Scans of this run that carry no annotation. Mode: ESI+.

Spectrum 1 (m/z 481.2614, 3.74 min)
481.261 999
223.095 88
311.128 87
479.266 76
468.740 67
479.179 55
241.086 54
441.293 50
437.207 48
151.076 46

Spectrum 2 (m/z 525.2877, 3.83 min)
525.289 999
327.701 91
277.866 82
260.159 80
210.127 78
161.060 76
241.111 76
375.226 75

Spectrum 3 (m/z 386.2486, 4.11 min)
205.132 999
178.121 180
206.135 135
223.144 86
195.098 69
97.103 48
213.082 48
280.111 48
296.128 48
353.151 48

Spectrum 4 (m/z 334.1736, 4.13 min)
293.172 999
249.147 235
332.182 222
289.109 188
142.957 182
321.927 182
310.154 179
223.126 175
138.066 160
205.131 135

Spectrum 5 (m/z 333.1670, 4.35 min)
293.170 999
291.156 484
198.986 452
260.111 415
293.095 408
187.022 396
105.033 390
331.206 383
249.151 308
171.111 289

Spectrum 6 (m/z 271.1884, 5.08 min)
271.189 999
262.147 148
269.205 128
133.062 110
251.167 87
176.113 80
152.109 77
161.099 74
193.049 71
132.084 70

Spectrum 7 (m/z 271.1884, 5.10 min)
271.189 999
107.086 132
251.093 117
229.124 106
253.139 93
233.092 92
99.061 77
223.140 77
121.062 74
173.094 67

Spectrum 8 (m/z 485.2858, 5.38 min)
261.111 999
430.298 268
466.313 219
412.289 217
413.258 210
467.320 183
262.117 172
448.307 155
246.159 145
194.186 144

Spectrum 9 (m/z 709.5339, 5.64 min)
466.314 999
412.285 837
448.308 659
430.292 486
337.253 468
709.541 410
488.295 399
454.246 378
319.242 349
467.313 325

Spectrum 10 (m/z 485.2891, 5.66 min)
412.285 999
466.314 736
430.290 579
448.304 420
467.318 393
337.255 391
485.290 250
413.285 246
470.282 239
213.166 201

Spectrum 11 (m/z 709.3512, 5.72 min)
597.226 999
393.112 877
375.103 866
653.289 686
709.352 605
483.203 604
541.165 602
505.144 528
357.092 504
279.091 482

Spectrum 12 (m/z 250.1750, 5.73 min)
194.191 999
248.178 683
235.095 636
135.116 536
230.169 526
137.094 520
143.146 500
177.125 489
195.193 415
177.059 399

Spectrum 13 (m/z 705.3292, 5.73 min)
483.204 999
279.091 447
297.102 317
541.165 273
653.287 267
393.112 263
597.224 250
484.210 223
375.103 201
261.079 187

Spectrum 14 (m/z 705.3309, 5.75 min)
483.206 999
279.090 618
261.082 543
375.101 329
653.285 292
484.207 286
597.229 266
393.113 243
297.099 234
505.143 214

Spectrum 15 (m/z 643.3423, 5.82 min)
333.169 999
335.180 209
334.171 142
337.155 70
389.192 61
228.225 55
277.106 50
424.140 50
337.108 50
226.154 44

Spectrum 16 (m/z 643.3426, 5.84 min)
333.167 999
334.169 361
337.106 202
335.180 141
331.186 71
277.101 58
292.212 57
627.337 56
330.158 53
225.986 52

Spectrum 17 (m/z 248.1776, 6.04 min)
194.192 999
195.193 290
192.177 171
212.201 168
246.217 150
149.093 133
123.075 125
205.013 109
165.132 96
137.092 90

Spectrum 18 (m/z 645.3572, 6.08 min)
333.168 999
335.183 812
337.105 334
334.172 285
336.187 156
338.109 62
295.189 48
337.189 32
331.149 27
315.126 25

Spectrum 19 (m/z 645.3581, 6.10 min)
333.167 999
337.105 572
335.183 549
334.170 171
338.111 136
336.185 65
437.201 50
379.165 42
351.176 42
353.204 38

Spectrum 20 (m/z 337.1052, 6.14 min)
337.104 999
335.182 127
335.296 104
293.171 39
223.764 29
251.058 27
239.966 27
321.670 26
226.216 26
166.096 25

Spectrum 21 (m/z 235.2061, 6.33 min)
235.206 999
233.205 501
124.076 416
233.152 372
122.095 355
217.195 317
126.093 290
121.088 286
108.081 259
181.091 235

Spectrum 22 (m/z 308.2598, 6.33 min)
237.114 999
209.119 763
255.123 453
293.175 240
153.056 218
191.107 151
181.122 142
163.112 123
308.260 120
219.103 114

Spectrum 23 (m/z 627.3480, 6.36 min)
333.166 999
337.106 847
334.167 221
315.156 184
149.063 157
316.162 136
338.107 128
317.172 123
516.766 75
335.180 73

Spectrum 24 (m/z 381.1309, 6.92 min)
381.132 999
105.034 106
184.072 67
181.148 57
195.173 57
291.083 54
274.023 52
247.242 50
349.242 49
121.102 48

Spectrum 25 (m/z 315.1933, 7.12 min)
149.060 999
105.033 168
313.234 121
187.116 113
150.062 91
307.745 75
284.136 69
147.127 67
297.145 65
279.235 63

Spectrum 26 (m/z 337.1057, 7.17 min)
337.106 999
335.182 45
161.097 29
320.303 27
335.247 27
335.292 25
273.044 24
293.179 23
221.118 21
159.120 19

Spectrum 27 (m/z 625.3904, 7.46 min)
625.392 999
333.168 238
365.137 192
337.104 137
235.165 130
338.107 96
334.167 83
366.142 83
333.240 67
397.229 67

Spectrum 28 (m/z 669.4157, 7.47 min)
669.415 999
235.171 103
279.237 82
666.467 79
667.451 79
97.029 78
105.013 77
314.167 69
340.724 65
365.140 63

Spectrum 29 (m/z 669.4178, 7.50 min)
669.418 999
365.133 278
407.178 152
184.071 134
337.102 90
661.347 72
210.202 70
552.099 70
435.300 69
415.773 67

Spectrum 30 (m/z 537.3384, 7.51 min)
537.340 999
281.247 63
535.361 45
235.169 40
289.157 37
534.351 36
425.222 35
279.195 33
406.787 32
451.742 32

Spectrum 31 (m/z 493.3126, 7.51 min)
493.312 999
184.074 518
235.171 139
281.242 119
104.108 97
257.154 91
313.272 67
269.212 62
275.164 57
171.066 46

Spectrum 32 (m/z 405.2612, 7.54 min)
405.263 999
130.159 90
158.043 71
313.209 70
313.177 66
118.926 65
379.139 63
110.885 62
377.256 62
388.237 62

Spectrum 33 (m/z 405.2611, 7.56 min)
405.261 999
275.131 102
211.174 101
378.241 63
213.064 59
131.083 58
216.977 58
387.174 58
375.180 57
195.180 55

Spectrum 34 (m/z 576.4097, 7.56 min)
299.162 999
576.410 475
559.380 280
300.164 242
301.137 210
365.137 112
447.259 104
337.103 98
177.110 93
333.176 87

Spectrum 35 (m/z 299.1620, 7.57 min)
299.163 999
297.139 100
257.148 95
279.236 81
143.086 78
297.243 71
265.255 65
270.110 64
97.101 62
136.932 61

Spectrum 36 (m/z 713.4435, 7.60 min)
713.443 999
184.073 107
421.235 62
572.342 38
216.087 34
434.263 34
711.803 34
397.228 33
573.799 32
418.323 31

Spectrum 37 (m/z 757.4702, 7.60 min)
757.471 999
184.076 136
753.505 100
365.143 62
339.285 60
178.114 52
618.276 52
510.205 48
191.107 46
350.682 46

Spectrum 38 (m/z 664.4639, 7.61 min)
664.464 999
277.223 395
184.072 309
165.089 228
365.130 200
648.438 189
421.233 170
661.060 170
480.887 167
650.300 167

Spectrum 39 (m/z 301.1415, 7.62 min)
301.140 999
299.167 456
282.284 166
258.249 84
169.023 77
221.903 69
282.175 69
110.979 68
188.054 67
210.087 67

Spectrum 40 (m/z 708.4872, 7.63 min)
365.136 999
708.489 655
366.143 257
277.213 190
133.085 171
337.109 169
551.384 154
705.492 151
706.369 147
169.084 139

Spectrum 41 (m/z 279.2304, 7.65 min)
149.024 999
277.254 209
279.232 137
150.025 103
221.116 88
277.217 87
219.175 70
161.094 66
122.095 65
121.100 62

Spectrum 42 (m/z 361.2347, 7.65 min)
361.235 999
163.076 546
105.035 195
354.727 174
359.228 133
164.075 120
159.049 102
257.197 101
163.050 96
205.047 96

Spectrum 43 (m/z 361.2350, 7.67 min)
361.236 999
163.075 548
105.034 130
359.161 52
301.141 46
339.129 44
76.997 43
158.098 43
164.079 43
191.071 41

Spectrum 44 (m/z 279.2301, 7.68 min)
149.024 999
277.252 113
277.175 86
150.027 83
279.231 67
121.028 66
261.222 54
236.175 40
151.110 35
221.117 33

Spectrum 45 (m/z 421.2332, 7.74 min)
421.233 999
184.072 80
146.981 69
321.143 63
221.055 63
404.278 49
419.191 39
370.667 38
217.146 38
313.212 36

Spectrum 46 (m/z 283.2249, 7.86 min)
283.225 999
125.093 98
244.171 94
265.254 90
221.183 84
266.267 84
265.186 81
243.176 80
137.119 76
221.207 76

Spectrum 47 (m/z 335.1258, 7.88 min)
335.126 999
333.167 200
149.059 62
280.258 58
333.239 51
209.194 43
119.086 41
190.986 39
215.106 39
108.095 37

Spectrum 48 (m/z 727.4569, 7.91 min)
727.458 999
184.074 407
333.170 114
337.108 103
419.192 101
299.168 90
600.788 87
131.083 84
379.705 84
297.070 83

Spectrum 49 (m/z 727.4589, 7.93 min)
727.461 999
184.073 228
337.106 154
413.265 67
409.076 56
663.384 52
557.246 50
387.248 49
334.181 48
301.138 42

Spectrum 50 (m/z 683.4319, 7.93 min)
683.433 999
184.073 119
405.296 76
209.193 65
409.278 64
337.111 63
524.393 63
557.829 58
526.856 55
155.069 54

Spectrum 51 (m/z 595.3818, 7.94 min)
595.381 999
301.143 329
184.072 202
317.212 177
302.144 151
315.195 130
319.217 118
300.179 88
337.100 88
283.224 81

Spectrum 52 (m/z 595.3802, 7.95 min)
595.381 999
301.140 226
184.076 129
317.209 97
317.246 68
317.115 62
302.146 60
319.224 53
592.426 51
317.164 45

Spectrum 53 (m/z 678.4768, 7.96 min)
678.474 999
401.228 483
661.444 347
184.073 317
402.328 261
676.470 230
365.129 215
283.224 200
337.104 194
172.054 191

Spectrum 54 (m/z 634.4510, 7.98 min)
634.453 999
184.074 545
617.424 292
337.105 270
177.114 243
244.131 237
338.108 230
291.227 227
248.205 217
361.225 217

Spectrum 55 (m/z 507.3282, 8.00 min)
507.330 999
301.141 389
184.072 100
302.144 62
104.107 61
283.225 45
299.162 40
381.196 38
124.997 33
142.059 32

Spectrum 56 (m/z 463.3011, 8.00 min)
463.304 999
209.190 183
231.173 82
175.117 65
323.095 61
460.268 60
253.160 60
125.007 58
209.097 58
331.265 58

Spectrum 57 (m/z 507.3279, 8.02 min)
507.329 999
301.141 219
209.188 64
302.145 56
184.074 42
104.105 38
243.118 36
421.226 30
155.068 25
299.158 23

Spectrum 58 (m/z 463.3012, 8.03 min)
463.303 999
209.186 140
461.319 57
184.076 49
310.301 45
256.184 44
445.283 38
337.160 37
199.093 36
178.173 36

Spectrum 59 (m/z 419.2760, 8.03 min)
209.190 999
419.279 829
210.194 159
113.097 101
249.119 52
293.143 49
95.081 47
417.264 42
133.094 38
298.077 37

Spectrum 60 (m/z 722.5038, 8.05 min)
722.502 999
337.102 310
705.474 261
184.075 174
719.497 154
675.486 146
264.107 121
316.664 117
329.258 117
412.293 115

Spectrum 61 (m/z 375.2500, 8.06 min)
375.251 999
184.079 120
373.311 120
373.233 114
337.195 96
122.098 93
197.804 91
373.206 87
332.249 86
149.058 79

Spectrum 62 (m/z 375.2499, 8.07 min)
375.249 999
193.158 111
373.313 87
193.089 83
191.041 80
156.990 74
373.273 73
293.131 68
198.121 65
242.072 65

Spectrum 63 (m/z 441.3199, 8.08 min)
231.173 999
232.176 246
249.184 168
315.180 158
441.319 126
209.189 81
184.071 79
398.193 70
233.187 68
209.119 58

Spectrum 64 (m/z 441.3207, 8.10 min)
231.172 999
232.175 243
315.179 152
249.181 109
316.184 96
441.317 82
250.183 71
133.085 67
323.213 66
291.230 63

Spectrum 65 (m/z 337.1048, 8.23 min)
337.105 999
217.121 70
321.283 54
334.172 49
335.119 48
120.038 48
335.256 46
119.088 44
138.983 43
294.228 43

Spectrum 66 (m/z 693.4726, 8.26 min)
693.475 999
184.073 186
385.196 88
337.108 82
606.347 75
301.140 68
185.079 66
690.459 61
437.266 57
120.043 55

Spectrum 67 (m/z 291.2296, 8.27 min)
291.229 999
124.074 773
259.176 500
235.125 396
248.234 396
252.265 368
289.212 363
289.173 339
135.079 302
154.186 302

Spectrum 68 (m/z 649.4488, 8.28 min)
649.450 999
337.107 159
338.112 149
184.075 124
327.232 81
647.464 65
333.170 60
491.278 60
365.142 59
398.308 56

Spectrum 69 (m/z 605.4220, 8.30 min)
605.424 999
337.098 106
184.072 103
333.170 103
339.166 73
309.281 62
309.240 56
323.259 55
327.226 50
319.226 47

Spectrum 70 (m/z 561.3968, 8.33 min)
561.398 999
337.102 113
297.244 67
355.218 55
309.278 52
333.175 51
323.252 48
322.698 48
173.099 47
223.216 46

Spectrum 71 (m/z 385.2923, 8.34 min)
385.292 999
199.065 106
223.210 82
383.216 80
356.340 62
181.051 58
362.281 58
216.149 57
374.799 56
376.750 56

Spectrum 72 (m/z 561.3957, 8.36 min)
561.396 999
297.241 248
337.104 145
339.175 112
184.071 104
223.208 104
543.410 97
167.176 93
337.267 89
294.273 86

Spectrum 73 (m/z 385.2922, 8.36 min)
385.293 999
181.046 167
223.204 154
205.161 129
315.168 117
137.058 110
191.074 107
373.183 95
265.271 93
274.728 92

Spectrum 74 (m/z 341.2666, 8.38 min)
341.267 999
163.077 90
321.280 80
339.193 57
323.270 45
339.118 41
286.956 36
299.171 35
207.171 35
134.982 34

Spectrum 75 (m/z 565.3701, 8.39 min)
565.371 999
297.243 215
223.209 213
341.210 144
563.360 139
562.348 128
291.230 115
562.409 111
184.075 109
307.263 96

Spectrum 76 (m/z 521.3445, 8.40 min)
297.242 999
521.341 627
301.139 239
298.244 216
223.209 103
299.167 73
184.071 71
299.201 69
183.140 67
239.198 66

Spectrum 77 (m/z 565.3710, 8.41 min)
565.370 999
297.238 161
298.242 109
275.249 90
299.236 80
251.138 75
354.798 68
133.106 67
400.298 66
187.091 65

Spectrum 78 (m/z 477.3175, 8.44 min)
477.317 999
223.203 113
213.162 99
337.160 92
139.058 85
475.328 85
181.029 84
253.203 82
474.284 80
435.286 78

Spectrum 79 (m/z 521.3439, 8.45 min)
297.241 999
521.343 510
298.244 235
239.199 66
184.076 65
301.141 58
223.208 56
518.378 51
309.279 45
299.236 43

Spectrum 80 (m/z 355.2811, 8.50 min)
355.282 999
182.114 154
353.260 121
137.113 108
136.114 84
332.308 82
295.280 81
350.317 67
96.089 63
151.142 63

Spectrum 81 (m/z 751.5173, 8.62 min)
751.515 999
184.073 252
388.257 119
748.466 97
337.112 94
441.338 89
465.366 79
339.290 76
475.290 75
574.414 74

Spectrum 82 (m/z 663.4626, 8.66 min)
663.463 999
184.074 565
388.244 407
311.254 300
337.112 111
297.237 105
176.105 98
661.441 98
223.208 93
338.104 90

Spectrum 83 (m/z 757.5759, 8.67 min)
184.074 999
388.248 174
738.548 129
576.491 114
185.079 105
757.576 101
389.246 98
577.485 95
484.281 94
153.079 92

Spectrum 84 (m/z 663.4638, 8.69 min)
663.463 999
184.073 367
388.245 235
311.254 226
168.077 104
660.460 75
602.411 74
212.130 70
660.421 67
498.268 64

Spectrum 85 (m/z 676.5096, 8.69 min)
388.246 999
389.251 251
311.258 239
674.467 151
276.121 140
365.129 112
337.102 111
355.287 95
184.073 93
312.248 87

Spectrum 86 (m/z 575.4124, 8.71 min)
575.413 999
311.258 389
184.074 147
297.239 131
333.164 123
337.104 122
312.260 100
303.230 98
573.358 89
556.336 80

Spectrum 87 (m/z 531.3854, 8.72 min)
531.383 999
311.258 262
312.258 130
529.340 109
302.215 105
223.201 101
104.108 94
291.220 89
347.152 77
175.159 74

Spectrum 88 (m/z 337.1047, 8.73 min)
337.105 999
335.260 113
335.203 106
321.274 89
318.289 88
293.175 81
154.121 76
320.302 73
306.205 70
145.103 68

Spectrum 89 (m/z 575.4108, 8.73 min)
575.414 999
311.258 281
312.262 87
295.288 70
184.075 64
364.054 58
430.768 55
193.169 53
262.123 52
315.154 52

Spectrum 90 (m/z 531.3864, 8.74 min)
531.387 999
311.254 548
237.227 101
288.180 98
293.239 81
275.207 80
184.075 77
529.331 75
380.814 68
333.164 67

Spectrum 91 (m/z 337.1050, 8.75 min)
337.105 999
335.289 143
320.299 142
175.151 141
124.079 93
319.225 88
335.188 86
335.251 84
148.117 73
151.110 73

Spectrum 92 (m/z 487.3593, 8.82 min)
487.359 999
184.073 156
485.110 147
485.330 128
250.223 127
267.233 127
119.086 106
263.193 105
251.248 86
443.202 86

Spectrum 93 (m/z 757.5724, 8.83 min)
184.073 999
757.581 232
576.500 184
125.000 169
465.232 110
738.541 98
337.102 83
366.136 78
577.494 77
361.277 75

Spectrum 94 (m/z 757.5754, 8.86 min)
184.074 999
757.572 269
193.160 72
576.504 68
755.477 65
481.319 62
311.258 61
467.250 57
596.456 51
232.196 50

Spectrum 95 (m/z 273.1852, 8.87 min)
273.185 999
271.191 317
202.099 230
131.082 114
243.172 109
161.098 88
211.149 85
159.147 80
104.889 78
143.090 77

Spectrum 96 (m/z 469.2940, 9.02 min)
237.221 999
469.293 290
259.203 129
343.224 101
183.067 97
231.169 67
111.077 61
453.325 56
467.307 53
238.218 50

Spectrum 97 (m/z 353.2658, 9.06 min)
338.341 999
353.266 303
331.301 231
321.314 170
313.292 123
93.069 84
313.184 80
123.119 78
332.311 76
334.309 76

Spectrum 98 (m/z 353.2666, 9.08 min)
338.342 999
353.264 540
331.303 275
321.318 195
313.293 126
332.303 80
149.131 78
351.294 52
282.278 51
123.117 49

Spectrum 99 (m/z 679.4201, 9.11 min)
679.416 999
353.267 554
184.075 404
677.483 237
365.135 120
560.391 118
239.194 101
320.722 93
519.808 90
413.262 89

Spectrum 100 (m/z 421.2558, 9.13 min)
421.256 999
171.135 145
153.056 122
419.285 100
367.189 97
301.978 70
184.075 69
400.955 69
401.756 69
419.318 68

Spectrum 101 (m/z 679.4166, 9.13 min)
679.417 999
184.072 259
353.269 244
337.108 125
676.455 108
677.479 106
333.165 100
667.647 88
311.258 82
369.253 80

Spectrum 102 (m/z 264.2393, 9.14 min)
264.241 999
165.126 323
125.095 315
207.173 271
211.175 266
245.224 250
119.085 232
163.148 225
193.165 217
99.043 209

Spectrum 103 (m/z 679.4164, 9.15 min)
679.412 999
184.074 199
365.140 90
676.439 81
337.108 77
301.175 63
353.265 61
421.244 59
471.728 54
515.835 53

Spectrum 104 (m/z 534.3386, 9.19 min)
251.237 999
534.339 455
252.240 170
289.210 120
273.224 91
285.216 83
274.218 82
283.204 78
119.097 73
267.244 73

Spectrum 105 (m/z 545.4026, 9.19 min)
545.401 999
263.236 205
184.068 163
531.272 157
297.235 130
295.204 125
337.108 124
119.085 120
532.274 116
296.202 107

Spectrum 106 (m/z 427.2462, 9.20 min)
425.289 999
427.243 356
197.224 235
301.145 80
127.150 65
219.106 64
184.076 53
409.342 53
391.337 52
233.158 47

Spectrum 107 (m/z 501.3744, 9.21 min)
251.238 999
501.376 938
252.239 161
249.223 146
250.229 129
499.372 128
125.100 127
149.131 127
263.240 109
179.069 105

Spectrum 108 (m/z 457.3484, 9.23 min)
457.350 999
251.235 324
209.189 214
455.343 102
155.087 100
105.072 92
257.149 81
395.321 74
442.457 73
166.070 71

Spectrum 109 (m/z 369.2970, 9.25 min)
369.296 999
333.279 124
367.333 117
327.234 114
367.213 105
331.251 102
349.311 98
92.880 89
139.056 76
352.248 74

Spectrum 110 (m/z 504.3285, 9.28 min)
251.238 999
252.241 344
504.328 241
107.084 52
181.156 52
125.099 50
502.379 48
502.314 47
197.084 42
273.219 37

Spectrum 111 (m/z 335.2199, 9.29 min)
335.220 999
333.165 283
168.028 91
223.100 60
333.329 52
274.220 43
149.025 40
333.249 33
121.104 31
319.298 31

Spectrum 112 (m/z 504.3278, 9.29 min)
251.238 999
504.328 616
252.241 312
502.316 134
253.218 113
184.073 111
267.225 99
501.372 98
236.124 95
392.227 91

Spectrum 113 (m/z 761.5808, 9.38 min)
184.074 999
185.077 84
761.578 75
758.589 72
125.000 63
757.576 55
168.079 52
759.574 48
439.767 27
251.232 27

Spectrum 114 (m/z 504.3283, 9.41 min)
504.328 999
502.313 130
236.132 129
190.123 126
444.311 111
184.072 100
445.308 94
208.131 87
251.235 65
125.007 62

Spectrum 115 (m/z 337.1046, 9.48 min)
337.105 999
335.182 105
318.887 56
131.080 52
209.099 43
335.294 36
293.171 33
334.168 30

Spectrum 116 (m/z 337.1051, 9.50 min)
337.105 999
335.226 72
335.179 62
317.253 59
175.133 48
150.129 47
250.222 47
317.208 43
319.300 41
295.197 34

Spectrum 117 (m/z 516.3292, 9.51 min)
516.329 999
202.123 158
248.126 145
184.077 124
265.108 50
492.279 49
175.114 48
514.384 48
220.135 44
261.113 44

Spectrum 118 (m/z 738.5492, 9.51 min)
184.074 999
168.078 797
735.600 376
736.530 185
185.075 175
558.491 171
430.295 165
359.257 162
169.081 129
734.276 126

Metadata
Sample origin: Tunicata
MS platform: Bruker Maxis qTOF
Preparation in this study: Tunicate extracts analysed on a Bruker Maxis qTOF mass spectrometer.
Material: tunicate extract
Method: Bruker Maxis qTOF
Setting: South Africa marine collection
Study: South African Tunicate Collection
